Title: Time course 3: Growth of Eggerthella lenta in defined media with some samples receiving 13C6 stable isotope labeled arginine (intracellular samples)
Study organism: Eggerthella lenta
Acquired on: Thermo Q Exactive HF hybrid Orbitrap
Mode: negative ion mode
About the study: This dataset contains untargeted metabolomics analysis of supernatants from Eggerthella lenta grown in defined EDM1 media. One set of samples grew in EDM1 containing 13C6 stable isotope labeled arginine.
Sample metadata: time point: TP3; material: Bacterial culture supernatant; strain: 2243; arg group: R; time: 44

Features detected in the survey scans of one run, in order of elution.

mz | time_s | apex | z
231.0123 | 86 | 2.9e4 | -
151.0401 | 86 | 2.1e4 | -
133.0506 | 86 | 1.8e4 | -
185.0933 | 86 | 1.5e4 | -
287.0226 | 87 | 5.2e4 | -
231.8701 | 87 | 2.8e4 | -
190.9177 | 87 | 2.2e4 | -
207.8370 | 87 | 2.2e4 | -
108.9357 | 87 | 1.9e4 | -
98.9393 | 87 | 1.8e4 | -
196.9219 | 87 | 1.7e4 | -
142.9442 | 87 | 1.7e4 | -
93.0346 | 87 | 1.6e4 | -
269.1396 | 87 | 1.6e4 | -
335.8623 | 87 | 1.5e4 | -
163.0249 | 87 | 7.5e4 | -
172.0406 | 87 | 2.7e4 | -
210.0596 | 87 | 2.6e4 | -
102.9336 | 87 | 2.4e4 | -
129.9364 | 87 | 2.4e4 | -
182.9887 | 87 | 1.9e4 | -
231.9181 | 87 | 1.9e4 | -
114.0197 | 87 | 1.7e4 | -
368.8582 | 87 | 1.7e4 | -
403.8318 | 87 | 1.5e4 | -
136.0404 | 87 | 1.5e4 | -
187.8564 | 87 | 1.3e4 | -
113.0086 | 88 | 1.5e5 | -
180.8997 | 88 | 8.5e4 | -
318.0444 | 88 | 7.4e4 | 1
91.0204 | 88 | 5.4e4 | -
214.9371 | 88 | 2.5e4 | -
337.8619 | 88 | 2.0e4 | -
350.8683 | 88 | 2.0e4 | -
388.8419 | 88 | 1.9e4 | -
356.8292 | 88 | 1.8e4 | -
321.8724 | 88 | 1.8e4 | -
187.9075 | 88 | 1.4e4 | -
193.9107 | 88 | 1.4e4 | -
467.8028 | 88 | 1.4e4 | -
